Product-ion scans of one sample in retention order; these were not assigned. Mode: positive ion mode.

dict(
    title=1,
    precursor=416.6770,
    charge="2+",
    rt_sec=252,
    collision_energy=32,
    productMz=np.array([70.065,84.044,84.081,86.097,102.055,110.072,128.071,129.102,136.075,162.092,167.093,195.089,203.053,236.091,291.135,302.174,304.164,321.154,330.164,385.677,386.176,394.677]),
    relInt=np.array([0.26,0.30,0.53,0.34,0.19,1.00,0.19,0.43,0.63,0.36,0.28,0.31,0.59,0.62,0.44,0.19,0.20,0.20,0.19,0.81,0.37,0.61])
)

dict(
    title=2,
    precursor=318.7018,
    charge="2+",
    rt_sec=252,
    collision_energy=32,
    productMz=np.array([84.081,85.028,97.065,110.071,115.075,130.086,156.077,241.107,256.185,264.183,265.190,273.188,278.181,286.694,287.186,287.687,295.699,296.193,309.696,318.702,334.239,352.248]),
    relInt=np.array([0.41,0.21,0.06,0.14,0.17,0.09,0.11,0.22,0.11,0.11,0.09,0.09,0.10,0.06,0.36,0.10,0.06,0.13,0.12,1.00,0.08,0.11])
)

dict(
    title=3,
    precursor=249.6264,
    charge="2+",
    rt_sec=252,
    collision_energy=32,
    productMz=np.array([110.071,120.056,130.065,132.081,144.081,159.092,166.061,170.060,189.600,190.101,203.597,213.098,220.106,235.119,237.134,241.113,241.614,247.119,263.114,312.166,338.144,350.145]),
    relInt=np.array([0.70,0.12,0.16,0.77,0.69,0.57,0.13,0.78,1.00,0.22,0.38,0.38,0.10,0.37,0.23,0.76,0.20,0.10,0.09,0.19,0.09,0.16])
)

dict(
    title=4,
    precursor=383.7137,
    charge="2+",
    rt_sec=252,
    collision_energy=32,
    productMz=np.array([84.081,86.096,87.056,95.061,101.071,110.071,129.102,132.102,136.087,164.082,212.095,229.119,292.141,309.160,309.653,318.169,318.658,327.172,375.199,383.714,393.189,521.282]),
    relInt=np.array([0.25,0.47,0.19,0.16,0.08,0.18,0.29,0.08,0.48,0.30,0.11,0.11,0.24,0.10,0.18,0.10,0.16,0.19,0.20,1.00,0.08,0.12])
)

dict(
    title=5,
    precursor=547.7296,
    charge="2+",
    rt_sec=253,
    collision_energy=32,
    productMz=np.array([84.044,84.081,101.071,102.055,110.072,112.087,129.103,175.120,195.084,241.083,271.178,276.159,304.159,416.191,418.245,433.202,434.207,474.207,529.280,538.711,539.224,547.727]),
    relInt=np.array([0.22,0.18,0.08,0.10,0.35,0.08,0.21,0.18,0.10,0.08,0.08,0.08,0.09,0.15,0.15,0.17,0.44,0.15,0.13,0.08,0.09,1.00])
)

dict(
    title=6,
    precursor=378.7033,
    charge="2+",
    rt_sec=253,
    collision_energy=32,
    productMz=np.array([70.065,84.044,86.097,102.055,112.087,166.098,193.119,249.661,288.203,304.149,305.175,313.156,313.656,314.181,322.158,340.170,346.694,360.690,369.698,370.199,378.703,498.310]),
    relInt=np.array([0.08,0.15,0.13,0.08,0.04,0.15,0.07,0.10,0.04,0.07,0.05,0.41,0.12,0.03,0.07,0.06,0.03,0.03,1.00,0.29,0.28,0.04])
)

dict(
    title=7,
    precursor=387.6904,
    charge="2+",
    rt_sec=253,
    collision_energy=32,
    productMz=np.array([70.065,84.044,86.096,90.055,102.055,110.071,115.086,132.102,202.122,213.087,251.111,258.666,266.647,313.171,322.164,322.658,323.185,331.166,331.673,360.228,378.704,379.199]),
    relInt=np.array([0.42,0.81,0.46,0.34,0.51,0.12,0.24,0.22,0.11,0.11,0.11,0.47,0.14,0.19,0.40,0.18,0.35,1.00,0.15,0.13,0.95,0.65])
)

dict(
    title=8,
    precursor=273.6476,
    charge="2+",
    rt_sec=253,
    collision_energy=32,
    productMz=np.array([70.065,84.044,85.028,86.096,102.055,112.087,115.087,132.102,175.118,195.077,199.096,232.634,255.637,256.136,264.643,286.152,288.203,304.161,397.183,398.186,399.234,417.248]),
    relInt=np.array([0.17,1.00,0.09,0.65,0.13,0.16,0.08,0.13,0.07,0.08,0.11,0.15,0.22,0.07,0.08,0.15,0.23,0.10,0.54,0.08,0.20,0.12])
)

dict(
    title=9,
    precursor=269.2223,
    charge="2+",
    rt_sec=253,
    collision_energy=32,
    productMz=np.array([58.065,84.081,98.096,112.112,174.138,195.659,207.137,214.170,223.176,242.699,251.704,252.205,260.217,260.709,261.211,269.222,319.226,391.294,392.283,409.306,410.309,480.377]),
    relInt=np.array([0.26,0.25,0.04,0.32,0.04,0.05,0.06,0.08,0.07,0.07,0.35,0.10,0.08,1.00,0.27,1.00,0.05,0.07,0.05,0.23,0.06,0.08])
)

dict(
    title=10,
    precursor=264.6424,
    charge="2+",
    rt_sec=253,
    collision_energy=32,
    productMz=np.array([70.065,84.044,86.096,102.055,112.087,115.087,132.102,175.120,195.077,199.095,213.088,232.634,255.638,268.138,286.152,288.202,369.189,379.171,397.183,398.183,399.235,417.248]),
    relInt=np.array([0.24,1.00,0.64,0.06,0.18,0.10,0.09,0.07,0.08,0.10,0.05,0.12,0.11,0.05,0.17,0.19,0.07,0.08,0.37,0.07,0.18,0.07])
)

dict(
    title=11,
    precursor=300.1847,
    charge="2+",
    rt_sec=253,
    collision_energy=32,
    productMz=np.array([70.065,84.044,86.096,110.060,112.087,128.071,138.053,166.114,175.120,204.063,222.123,222.658,243.643,244.144,266.023,282.052,283.052,284.039,288.204,291.673,300.186,302.061]),
    relInt=np.array([0.10,0.09,0.17,0.05,0.07,0.04,0.06,0.10,0.05,0.24,0.05,0.16,0.51,0.12,0.04,0.19,0.05,0.09,0.04,0.05,1.00,0.18])
)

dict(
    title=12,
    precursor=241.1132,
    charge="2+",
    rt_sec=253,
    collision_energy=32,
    productMz=np.array([70.065,84.044,85.029,86.096,110.072,144.081,170.060,183.912,189.600,190.101,201.923,203.597,210.990,213.096,223.082,227.022,227.938,229.000,235.119,241.110,243.020,259.050]),
    relInt=np.array([0.17,0.46,0.15,0.24,0.64,0.98,0.78,0.85,1.00,0.22,0.23,0.12,0.12,0.17,0.12,0.47,0.31,0.50,0.50,0.37,0.24,0.13])
)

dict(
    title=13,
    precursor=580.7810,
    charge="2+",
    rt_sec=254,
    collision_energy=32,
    productMz=np.array([84.044,84.081,87.055,101.071,102.055,129.102,130.050,141.066,147.077,159.077,172.072,187.072,217.082,226.122,234.109,239.150,240.134,271.141,412.184,576.301,704.355,927.456]),
    relInt=np.array([0.33,0.21,0.16,0.17,0.20,0.31,0.65,0.26,1.00,0.33,0.20,0.33,0.26,0.14,0.89,0.14,0.16,0.15,0.15,0.17,0.25,0.27])
)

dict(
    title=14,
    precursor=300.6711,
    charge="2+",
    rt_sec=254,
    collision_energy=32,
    productMz=np.array([70.065,84.044,84.081,86.097,112.087,132.103,138.053,166.114,175.119,204.064,222.658,243.643,244.144,244.648,266.020,282.051,283.052,284.039,288.204,291.670,292.166,303.060]),
    relInt=np.array([0.07,0.08,0.03,0.14,0.03,0.04,0.26,0.07,0.04,1.00,0.05,0.33,0.08,0.04,0.05,0.17,0.10,0.06,0.04,0.03,0.03,0.03])
)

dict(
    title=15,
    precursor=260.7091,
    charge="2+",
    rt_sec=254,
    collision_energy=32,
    productMz=np.array([58.065,70.065,84.081,98.096,112.112,129.102,165.134,174.139,183.912,195.660,203.936,213.922,214.138,223.175,227.937,242.698,251.704,252.205,260.709,391.296,409.305,410.314]),
    relInt=np.array([0.07,0.04,0.24,0.04,0.32,0.03,0.05,0.07,0.11,0.04,0.05,0.09,0.05,0.09,0.13,0.11,0.34,0.12,1.00,0.08,0.16,0.03])
)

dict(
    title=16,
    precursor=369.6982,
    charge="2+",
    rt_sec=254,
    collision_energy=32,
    productMz=np.array([70.065,72.081,84.045,86.097,95.086,110.071,112.087,135.117,136.077,147.116,156.077,161.134,166.099,187.144,193.123,249.662,304.151,313.157,313.662,340.175,369.698,451.196]),
    relInt=np.array([0.21,0.06,0.19,0.19,0.05,0.16,0.13,0.05,0.05,0.11,0.40,0.11,0.14,0.07,0.05,0.10,0.05,0.29,0.09,0.06,1.00,0.05])
)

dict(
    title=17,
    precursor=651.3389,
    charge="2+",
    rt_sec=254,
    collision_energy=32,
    productMz=np.array([93.044,110.071,112.088,147.074,227.500,320.173,338.180,398.715,416.265,482.757,551.280,551.785,651.339,796.406,867.455,964.497,965.505,1062.458]),
    relInt=np.array([0.03,0.78,0.02,0.03,0.03,0.12,0.15,0.03,0.04,0.06,0.07,0.04,1.00,0.03,0.04,0.31,0.12,0.03])
)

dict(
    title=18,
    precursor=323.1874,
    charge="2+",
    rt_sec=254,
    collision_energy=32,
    productMz=np.array([70.065,80.812,84.044,86.096,90.055,115.086,152.269,175.119,248.645,257.642,258.665,266.646,267.146,288.203,305.668,314.181,314.683,323.187,358.760,414.705,444.219,468.885]),
    relInt=np.array([0.11,0.03,0.08,0.10,0.12,0.06,0.03,0.08,0.04,0.11,0.04,0.43,0.09,0.05,0.04,0.21,0.07,1.00,0.03,0.04,0.04,0.03])
)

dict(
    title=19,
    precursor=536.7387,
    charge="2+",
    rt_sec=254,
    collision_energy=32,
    productMz=np.array([84.044,84.081,98.096,110.071,112.112,126.055,127.123,129.139,207.138,209.141,301.216,319.228,376.660,385.670,392.279,409.306,434.169,443.183,463.353,519.429,647.967,648.298]),
    relInt=np.array([0.32,0.48,0.28,0.51,1.00,0.44,0.14,0.67,0.28,0.12,0.16,0.16,0.13,0.26,0.23,0.57,0.20,0.29,0.34,0.19,0.19,0.17])
)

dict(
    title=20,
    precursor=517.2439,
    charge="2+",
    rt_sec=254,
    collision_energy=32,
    productMz=np.array([72.081,84.044,84.081,101.071,102.055,106.050,124.039,129.102,141.066,159.076,187.072,226.119,239.150,240.134,244.129,355.162,448.240,450.725,451.226,643.303,829.375,847.418]),
    relInt=np.array([1.00,0.31,0.23,0.18,0.41,0.65,0.24,0.54,0.75,0.95,0.68,0.19,0.20,0.24,0.17,0.22,0.17,0.50,0.21,0.20,0.19,0.26])
)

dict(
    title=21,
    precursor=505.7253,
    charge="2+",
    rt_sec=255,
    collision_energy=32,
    productMz=np.array([70.065,72.081,84.045,84.081,91.054,101.071,102.055,119.049,129.102,136.076,137.078,148.075,193.097,221.092,239.151,240.133,262.140,373.170,505.724,546.284,661.312,847.382]),
    relInt=np.array([0.10,0.06,0.07,0.13,0.06,0.06,0.06,0.08,0.33,1.00,0.05,0.05,0.08,0.13,0.07,0.10,0.12,0.05,0.17,0.05,0.05,0.09])
)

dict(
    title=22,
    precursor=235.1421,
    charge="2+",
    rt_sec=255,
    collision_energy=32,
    productMz=np.array([55.055,72.081,86.097,110.071,156.077,157.080,158.118,187.145,269.159,370.209]),
    relInt=np.array([0.08,0.84,0.06,0.36,1.00,0.05,0.04,0.15,0.05,0.11])
)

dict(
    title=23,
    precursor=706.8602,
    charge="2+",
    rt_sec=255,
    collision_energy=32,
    productMz=np.array([110.072,127.087,129.102,130.086,141.102,147.113,169.097,186.124,214.119,229.118,234.145,313.189,321.177,486.259,697.861,698.350,706.863,955.486,971.501,1092.550,1100.529,1199.608]),
    relInt=np.array([0.11,0.03,0.03,0.02,0.04,0.03,0.04,0.18,0.07,0.02,0.02,0.02,0.04,0.02,0.05,0.05,1.00,0.03,0.02,0.02,0.02,0.03])
)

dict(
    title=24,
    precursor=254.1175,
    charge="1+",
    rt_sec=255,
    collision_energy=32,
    productMz=np.array([121.084,167.090,212.069,213.078,254.118]),
    relInt=np.array([0.01,0.01,0.01,0.01,1.00])
)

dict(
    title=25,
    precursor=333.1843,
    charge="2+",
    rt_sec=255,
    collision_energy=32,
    productMz=np.array([70.065,83.061,84.045,84.081,86.097,110.071,120.081,129.102,136.076,147.077,166.059,183.112,186.091,231.113,235.118,292.163,315.194,327.907,328.159,351.174,438.239,552.270]),
    relInt=np.array([0.35,0.08,0.26,0.27,1.00,0.76,0.70,0.57,0.37,0.11,0.08,0.10,0.11,0.32,0.10,0.12,0.11,0.07,0.09,0.14,0.08,0.11])
)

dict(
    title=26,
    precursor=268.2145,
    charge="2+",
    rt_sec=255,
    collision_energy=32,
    productMz=np.array([58.065,84.081,90.753,98.097,112.112,118.165,136.077,138.627,189.848,213.162,223.177,250.694,251.704,253.882,259.701,260.204,260.709,268.214,407.289,409.304,478.349,480.376]),
    relInt=np.array([0.41,0.38,0.07,0.13,0.57,0.07,1.00,0.08,0.07,0.20,0.07,0.30,0.25,0.18,0.89,0.30,0.83,0.94,0.20,0.16,0.08,0.12])
)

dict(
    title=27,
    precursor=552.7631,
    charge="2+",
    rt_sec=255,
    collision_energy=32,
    productMz=np.array([84.045,84.081,101.071,102.055,110.072,129.102,130.050,136.076,147.077,181.061,199.071,217.082,227.066,234.107,239.150,240.135,337.153,355.162,543.773,576.290,704.350,853.414]),
    relInt=np.array([0.52,0.46,0.39,0.28,0.56,1.00,0.68,0.14,0.92,0.17,0.23,0.26,0.33,0.47,0.14,0.14,0.36,0.38,0.13,0.24,0.15,0.14])
)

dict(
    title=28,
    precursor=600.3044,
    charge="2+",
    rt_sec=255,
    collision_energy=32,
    productMz=np.array([84.081,110.071,129.102,130.086,147.113,201.123,229.117,234.146,239.151,321.177,426.220,440.220,483.733,486.254,486.752,585.335,591.298,591.800,600.305,714.374,742.365,879.421]),
    relInt=np.array([0.08,0.22,0.10,0.04,0.04,0.05,0.04,0.04,0.03,0.04,0.05,0.03,0.02,0.07,0.03,0.02,0.09,0.04,1.00,0.03,0.05,0.02])
)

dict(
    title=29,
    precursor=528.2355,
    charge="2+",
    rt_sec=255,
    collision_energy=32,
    productMz=np.array([84.044,84.081,102.055,110.071,124.039,129.102,141.066,159.077,187.072,324.081,426.182,435.206,435.704,461.715,475.717,528.236,550.269,665.285,754.385,851.351,869.393,870.399]),
    relInt=np.array([0.08,0.04,0.09,0.06,0.06,0.07,0.21,0.21,0.10,0.11,0.04,0.15,0.05,0.06,0.06,1.00,0.06,0.05,0.04,0.05,0.09,0.04])
)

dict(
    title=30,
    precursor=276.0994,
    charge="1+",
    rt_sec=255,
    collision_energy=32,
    productMz=np.array([85.029,232.110,276.099]),
    relInt=np.array([0.06,1.00,0.26])
)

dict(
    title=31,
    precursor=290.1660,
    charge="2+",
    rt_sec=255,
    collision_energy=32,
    productMz=np.array([53.715,70.065,73.902,83.974,86.097,88.286,110.071,116.071,156.077,202.106,215.865,218.870,233.107,244.121,290.164]),
    relInt=np.array([0.12,1.00,0.10,0.10,0.41,0.13,0.43,0.20,0.50,0.21,0.13,0.25,0.39,0.22,0.21])
)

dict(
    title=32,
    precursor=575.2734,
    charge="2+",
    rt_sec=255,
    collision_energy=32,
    productMz=np.array([84.044,84.081,86.096,101.071,106.050,110.072,116.070,129.103,156.076,187.144,193.081,201.123,216.098,244.130,272.124,504.247,559.912,560.251,571.525,742.371,755.871,756.357]),
    relInt=np.array([0.38,0.25,0.27,0.28,0.16,1.00,0.11,0.29,0.20,0.31,0.32,0.18,0.15,0.12,0.25,0.18,0.15,0.13,0.20,0.12,0.22,0.13])
)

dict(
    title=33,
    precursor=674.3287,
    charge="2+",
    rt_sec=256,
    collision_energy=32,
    productMz=np.array([101.071,129.102,181.061,226.119,227.065,239.150,240.134,284.086,337.151,355.162,373.175,477.242,552.293,552.795,576.310,609.808,665.324,665.824,674.329,691.337,819.433,947.491]),
    relInt=np.array([0.06,0.15,0.03,0.03,0.05,0.04,0.05,0.04,0.05,0.12,0.04,0.07,0.12,0.04,0.10,0.04,0.26,0.16,1.00,0.11,0.08,0.05])
)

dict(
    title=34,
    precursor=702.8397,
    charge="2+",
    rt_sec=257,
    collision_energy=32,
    productMz=np.array([101.071,129.102,141.066,159.076,187.071,213.123,226.119,239.149,240.135,355.166,430.193,477.242,552.295,576.313,684.280,691.339,693.281,693.809,694.313,702.841,819.434,947.493]),
    relInt=np.array([0.03,0.09,0.04,0.06,0.06,0.02,0.02,0.03,0.03,0.03,0.03,0.04,0.05,0.07,0.02,0.07,0.03,0.03,0.02,1.00,0.05,0.06])
)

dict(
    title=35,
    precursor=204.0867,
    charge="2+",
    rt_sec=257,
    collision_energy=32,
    productMz=np.array([60.045,84.045,84.081,85.028,102.055,113.116,126.055,129.139,130.143,134.060,138.055,144.066,144.102,145.051,158.118,158.153,162.077,168.066,186.077,189.975,190.022,190.996]),
    relInt=np.array([0.06,0.32,0.06,0.25,0.06,0.10,1.00,0.09,0.16,0.09,0.27,0.22,0.14,0.07,0.15,0.11,0.06,0.08,0.15,0.06,0.07,0.16])
)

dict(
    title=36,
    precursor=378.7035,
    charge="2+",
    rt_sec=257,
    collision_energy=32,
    productMz=np.array([70.065,84.044,84.081,86.096,88.039,110.071,129.102,141.103,158.093,166.097,175.119,201.124,249.660,313.157,369.698,370.201,378.706,390.209,422.901,428.579,428.911,493.275]),
    relInt=np.array([0.14,0.22,0.31,0.67,0.30,0.71,0.41,0.12,0.16,0.14,0.16,0.89,0.12,0.41,1.00,0.38,0.31,0.16,0.17,0.27,0.18,0.12])
)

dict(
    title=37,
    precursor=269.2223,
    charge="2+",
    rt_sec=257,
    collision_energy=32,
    productMz=np.array([58.065,84.081,112.112,136.076,165.133,174.138,195.659,207.138,214.170,223.174,242.698,251.704,252.205,255.040,260.214,260.709,261.211,269.222,391.296,409.306,410.307,480.374]),
    relInt=np.array([0.26,0.25,0.32,0.76,0.05,0.05,0.05,0.06,0.08,0.06,0.08,0.33,0.10,0.06,0.11,0.95,0.24,1.00,0.06,0.24,0.06,0.09])
)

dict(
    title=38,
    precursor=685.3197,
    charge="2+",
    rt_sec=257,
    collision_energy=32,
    productMz=np.array([101.071,129.102,478.277,519.768,520.271,550.257,563.285,563.785,576.312,577.298,612.293,620.799,621.297,632.799,633.297,641.803,642.303,676.316,676.810,677.298,685.321,794.327]),
    relInt=np.array([0.01,0.03,0.01,0.04,0.02,0.02,0.14,0.05,0.03,0.02,0.01,0.06,0.02,0.02,0.02,0.06,0.03,0.11,0.07,0.01,1.00,0.02])
)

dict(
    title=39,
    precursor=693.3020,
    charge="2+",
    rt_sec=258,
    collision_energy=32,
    productMz=np.array([101.071,106.050,110.071,129.102,195.077,216.099,217.081,306.145,509.240,623.619,628.777,653.299,655.974,658.975,675.302,684.297,684.794,687.989,688.313,693.306,742.335,870.875]),
    relInt=np.array([0.08,0.08,0.46,0.42,0.19,0.08,0.09,0.11,0.09,0.27,0.10,0.13,0.18,0.13,0.11,0.41,0.19,0.19,0.67,1.00,0.08,0.08])
)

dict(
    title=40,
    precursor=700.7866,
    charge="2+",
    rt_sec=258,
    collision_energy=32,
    productMz=np.array([101.071,110.071,129.102,195.078,337.155,477.240,579.248,630.955,631.276,649.274,666.295,670.283,674.284,683.281,683.786,691.801,692.285,692.782,695.653,695.971,696.294,1085.443]),
    relInt=np.array([0.20,0.64,0.53,0.25,0.17,0.20,0.15,0.17,0.19,0.16,0.17,0.17,0.17,0.71,0.27,0.18,1.00,0.52,0.53,0.50,0.23,0.20])
)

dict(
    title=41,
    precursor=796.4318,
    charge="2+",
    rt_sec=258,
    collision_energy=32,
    productMz=np.array([110.071,129.102,156.077,159.077,201.124,249.097,266.170,267.107,532.802,624.863,625.359,682.383,682.874,728.404,738.932,739.420,787.434,787.926,788.428,796.427,799.453,927.527]),
    relInt=np.array([0.26,0.11,0.19,0.03,0.07,0.04,0.04,0.04,0.02,0.05,0.04,0.04,0.02,0.02,0.03,0.02,0.04,0.04,0.02,1.00,0.03,0.02])
)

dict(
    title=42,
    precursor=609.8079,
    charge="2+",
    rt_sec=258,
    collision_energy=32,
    productMz=np.array([101.071,110.071,129.102,226.119,239.150,240.135,244.131,272.126,355.167,465.243,465.742,477.241,552.294,552.801,576.313,600.808,601.299,601.792,609.810,691.334,819.431,947.497]),
    relInt=np.array([0.08,0.03,0.13,0.04,0.04,0.04,0.03,0.03,0.04,0.03,0.03,0.05,0.06,0.03,0.07,0.02,0.07,0.03,1.00,0.10,0.08,0.03])
)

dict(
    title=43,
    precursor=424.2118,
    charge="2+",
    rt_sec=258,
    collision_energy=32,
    productMz=np.array([60.045,70.029,72.081,84.045,84.081,101.071,106.050,129.102,145.061,173.055,226.118,239.150,240.133,244.130,272.124,322.157,355.162,357.693,372.184,448.239,576.294,643.302]),
    relInt=np.array([0.09,0.15,1.00,0.11,0.16,0.10,0.50,0.40,0.12,0.13,0.19,0.12,0.12,0.12,0.09,0.08,0.09,0.14,0.08,0.09,0.09,0.16])
)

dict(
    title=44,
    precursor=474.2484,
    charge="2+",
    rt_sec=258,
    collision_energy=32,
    productMz=np.array([70.065,72.081,83.060,84.045,84.081,86.097,101.072,110.072,128.082,129.102,187.108,216.099,239.151,240.133,355.168,390.211,465.244,465.739,466.239,477.246,576.302,691.338]),
    relInt=np.array([0.11,0.11,0.15,0.15,0.38,0.14,0.10,0.46,0.10,0.86,0.11,0.09,0.21,0.25,0.17,0.12,0.96,1.00,0.33,0.26,0.14,0.33])
)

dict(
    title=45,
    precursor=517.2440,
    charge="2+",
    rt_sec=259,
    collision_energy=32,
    productMz=np.array([72.081,84.045,84.081,87.056,102.055,106.050,110.072,116.034,129.102,136.076,141.066,171.078,187.072,195.078,199.072,217.082,274.103,507.980,510.908,512.234,512.481,695.319]),
    relInt=np.array([0.14,0.69,1.00,0.16,0.25,0.51,0.90,0.24,0.80,0.16,0.18,0.14,0.27,0.21,0.67,0.51,0.15,0.16,0.14,0.38,0.20,0.15])
)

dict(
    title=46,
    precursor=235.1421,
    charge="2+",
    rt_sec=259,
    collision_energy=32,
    productMz=np.array([60.784,70.065,84.045,110.071,153.978,166.062,180.054,202.587,202.893,204.987,219.345,220.981]),
    relInt=np.array([0.37,0.46,0.37,1.00,0.38,0.46,0.36,0.38,0.46,0.46,0.41,0.54])
)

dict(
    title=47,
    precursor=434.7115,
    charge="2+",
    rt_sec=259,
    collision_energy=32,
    productMz=np.array([72.081,84.045,84.081,86.097,88.039,110.071,129.103,141.103,156.077,156.102,158.093,183.115,201.123,205.084,206.089,229.117,412.713,425.189,434.705,479.924,485.599,485.933]),
    relInt=np.array([0.08,0.13,0.22,0.39,0.13,1.00,0.16,0.08,0.27,0.07,0.09,0.10,0.63,0.12,0.07,0.07,0.07,0.12,0.18,0.08,0.28,0.13])
)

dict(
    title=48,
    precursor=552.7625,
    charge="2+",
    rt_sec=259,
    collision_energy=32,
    productMz=np.array([84.045,84.081,101.071,102.055,129.102,130.050,147.077,199.071,217.082,226.119,234.109,239.149,240.134,284.085,337.151,355.162,383.157,552.762,576.297,704.349,754.329,853.395]),
    relInt=np.array([0.54,0.19,0.21,0.19,0.31,0.69,1.00,0.14,0.24,0.10,0.63,0.11,0.15,0.10,0.18,0.59,0.17,0.23,0.14,0.14,0.15,0.16])
)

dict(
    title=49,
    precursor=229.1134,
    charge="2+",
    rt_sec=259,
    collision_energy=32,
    productMz=np.array([70.065,103.054,110.071,120.081,121.084,166.061,207.124,213.098,223.083,235.119,292.140,310.151]),
    relInt=np.array([0.04,0.04,0.14,1.00,0.07,0.07,0.04,0.20,0.12,0.15,0.09,0.11])
)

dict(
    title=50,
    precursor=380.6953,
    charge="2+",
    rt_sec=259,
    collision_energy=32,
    productMz=np.array([55.055,70.065,72.081,84.044,102.055,112.087,115.086,130.050,183.113,201.123,229.118,239.150,241.131,380.695,416.175,433.206,532.273,533.278,661.315,662.319]),
    relInt=np.array([0.08,0.04,1.00,0.08,0.11,0.05,0.04,0.03,0.09,0.36,0.18,0.07,0.03,0.05,0.05,0.04,0.36,0.07,0.14,0.03])
)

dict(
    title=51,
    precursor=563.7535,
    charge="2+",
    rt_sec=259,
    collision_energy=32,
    productMz=np.array([84.044,101.071,102.055,110.072,112.050,129.103,130.050,147.077,234.111,256.090,355.160,441.720,442.221,499.233,499.730,546.235,550.258,554.748,555.250,563.753,598.280,726.347]),
    relInt=np.array([0.16,0.06,0.08,0.04,0.07,0.07,0.15,0.17,0.04,0.06,0.17,0.13,0.05,0.10,0.04,0.04,0.04,0.43,0.21,1.00,0.05,0.06])
)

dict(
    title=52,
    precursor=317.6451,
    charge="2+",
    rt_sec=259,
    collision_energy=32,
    productMz=np.array([56.050,69.070,72.081,74.060,84.045,85.029,97.065,110.072,115.076,134.045,139.076,166.062,209.139,237.129,241.107,273.135,284.105,301.130,317.644,370.171,400.198,533.237]),
    relInt=np.array([0.30,0.26,0.28,1.00,0.57,0.40,0.23,0.72,0.38,0.22,0.16,0.17,0.20,0.27,0.64,0.15,0.21,0.88,0.21,0.20,0.19,0.28])
)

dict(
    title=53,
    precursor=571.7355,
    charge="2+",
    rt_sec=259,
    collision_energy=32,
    productMz=np.array([84.044,84.081,86.096,101.071,110.071,129.102,130.050,147.076,156.077,432.187,441.188,449.702,450.200,489.702,498.703,507.213,507.714,553.728,554.224,562.732,563.229,571.743]),
    relInt=np.array([0.20,0.12,0.11,0.10,0.27,0.18,0.07,0.06,0.09,0.06,0.14,0.24,0.10,0.08,0.16,0.18,0.10,0.08,0.12,0.60,0.37,1.00])
)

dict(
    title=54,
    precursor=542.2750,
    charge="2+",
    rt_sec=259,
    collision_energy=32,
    productMz=np.array([84.044,110.071,156.077,171.149,199.144,201.124,225.098,229.117,243.108,475.759,489.755,490.263,492.740,498.756,533.270,533.763,542.276,756.375,813.438,841.443,885.414,886.397]),
    relInt=np.array([0.03,0.46,0.04,0.28,0.12,0.04,0.04,0.04,0.06,0.06,0.10,0.04,0.06,0.04,0.14,0.07,1.00,0.05,0.04,0.07,0.10,0.04])
)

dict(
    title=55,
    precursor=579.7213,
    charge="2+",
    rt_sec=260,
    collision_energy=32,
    productMz=np.array([84.045,84.081,101.071,110.072,129.103,130.050,147.077,156.077,201.123,234.110,497.199,497.702,498.198,506.211,506.706,519.206,519.704,561.704,561.969,562.215,570.718,571.216]),
    relInt=np.array([0.44,0.24,0.36,0.93,0.52,0.47,0.65,0.25,0.37,0.35,0.32,0.57,0.32,0.40,0.24,0.26,0.22,0.55,0.34,0.29,1.00,0.53])
)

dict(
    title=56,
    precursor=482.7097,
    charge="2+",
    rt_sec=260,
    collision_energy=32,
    productMz=np.array([70.065,72.081,84.045,84.081,86.097,101.071,102.055,110.071,129.102,141.066,159.076,187.073,187.144,381.516,419.857,428.464,470.200,475.876,476.208,482.715,570.957,571.283]),
    relInt=np.array([0.84,0.21,0.47,0.31,0.32,0.32,0.30,0.84,0.46,0.41,0.38,0.22,1.00,0.22,0.46,0.16,0.20,0.16,0.16,0.25,0.19,0.23])
)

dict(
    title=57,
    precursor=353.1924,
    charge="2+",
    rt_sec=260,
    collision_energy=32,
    productMz=np.array([60.045,84.045,84.081,86.096,105.066,129.102,132.102,164.034,181.061,199.072,203.103,216.098,240.135,243.170,260.197,300.671,321.161,335.674,344.188,344.681,353.190,490.288]),
    relInt=np.array([0.67,0.08,0.34,0.27,0.70,1.00,0.11,0.07,0.19,0.10,0.07,0.39,0.17,0.07,0.28,0.07,0.08,0.13,0.17,0.18,0.08,0.29])
)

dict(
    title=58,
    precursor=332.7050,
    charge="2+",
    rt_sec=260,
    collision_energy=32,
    productMz=np.array([55.055,70.065,72.081,102.055,110.072,112.087,156.077,171.149,183.113,201.124,229.120,335.170,390.685,391.185,399.691,400.192,449.225,449.726]),
    relInt=np.array([0.12,0.03,1.00,0.05,0.32,0.03,0.26,0.15,0.05,0.08,0.04,0.07,0.07,0.03,0.17,0.05,0.24,0.09])
)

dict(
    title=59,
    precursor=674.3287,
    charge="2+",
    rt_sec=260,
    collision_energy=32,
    productMz=np.array([101.071,129.102,187.108,216.097,226.119,239.151,240.136,252.073,337.151,355.161,373.178,477.242,552.299,552.794,576.311,609.809,665.324,665.828,674.327,691.336,819.432,947.503]),
    relInt=np.array([0.05,0.10,0.03,0.03,0.02,0.03,0.04,0.03,0.03,0.09,0.04,0.05,0.09,0.03,0.11,0.03,0.26,0.13,1.00,0.10,0.08,0.04])
)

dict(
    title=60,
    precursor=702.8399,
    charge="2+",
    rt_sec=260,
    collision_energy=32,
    productMz=np.array([101.071,102.055,129.102,141.066,159.077,187.071,226.118,239.150,240.134,355.164,465.737,477.243,552.293,552.795,576.310,609.807,610.307,691.336,693.837,702.842,819.431,947.491]),
    relInt=np.array([0.03,0.02,0.08,0.03,0.04,0.03,0.03,0.03,0.03,0.04,0.02,0.05,0.09,0.04,0.07,0.09,0.04,0.07,0.03,1.00,0.06,0.04])
)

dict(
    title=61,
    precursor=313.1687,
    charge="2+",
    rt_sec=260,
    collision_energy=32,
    productMz=np.array([56.050,70.065,74.060,84.044,110.071,116.070,143.082,161.093,166.061,187.108,189.088,234.125,251.150,281.052,282.150,299.063,313.168,320.173,324.165,338.182,437.251,524.283]),
    relInt=np.array([0.15,0.24,1.00,0.22,0.93,0.12,0.10,0.33,0.09,0.51,0.15,0.12,0.36,0.11,0.10,0.20,0.08,0.19,0.09,0.31,0.11,0.18])
)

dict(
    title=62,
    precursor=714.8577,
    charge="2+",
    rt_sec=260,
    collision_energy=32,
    productMz=np.array([101.071,110.072,129.102,130.050,147.077,195.087,218.112,290.160,362.163,520.271,563.283,563.786,564.280,576.313,577.785,621.299,621.804,641.824,670.813,705.333,705.824,706.326]),
    relInt=np.array([0.23,1.00,0.40,0.65,0.99,0.63,0.24,0.25,0.22,0.38,0.50,0.91,0.27,0.25,0.25,0.78,0.23,0.21,0.36,0.34,0.53,0.32])
)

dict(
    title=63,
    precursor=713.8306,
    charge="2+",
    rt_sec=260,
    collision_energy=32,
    productMz=np.array([101.071,129.102,141.066,324.082,519.771,550.260,554.779,563.285,563.786,576.308,577.289,612.290,620.800,621.298,661.310,670.314,670.817,696.313,704.831,705.320,713.834,851.359]),
    relInt=np.array([0.02,0.03,0.02,0.02,0.04,0.02,0.02,0.16,0.06,0.04,0.03,0.02,0.11,0.04,0.02,0.05,0.02,0.02,0.03,0.03,1.00,0.03])
)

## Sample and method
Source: Homo sapiens
Mass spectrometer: Thermo Q Exactive HF-X Orbitrap
Study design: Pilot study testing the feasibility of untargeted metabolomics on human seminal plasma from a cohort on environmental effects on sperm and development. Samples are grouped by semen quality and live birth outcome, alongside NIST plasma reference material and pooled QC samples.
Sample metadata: birth outcome: Not-live birth; material: seminal plasma; clinical group: normal semen quality; seminal quality: NSQ
Dataset: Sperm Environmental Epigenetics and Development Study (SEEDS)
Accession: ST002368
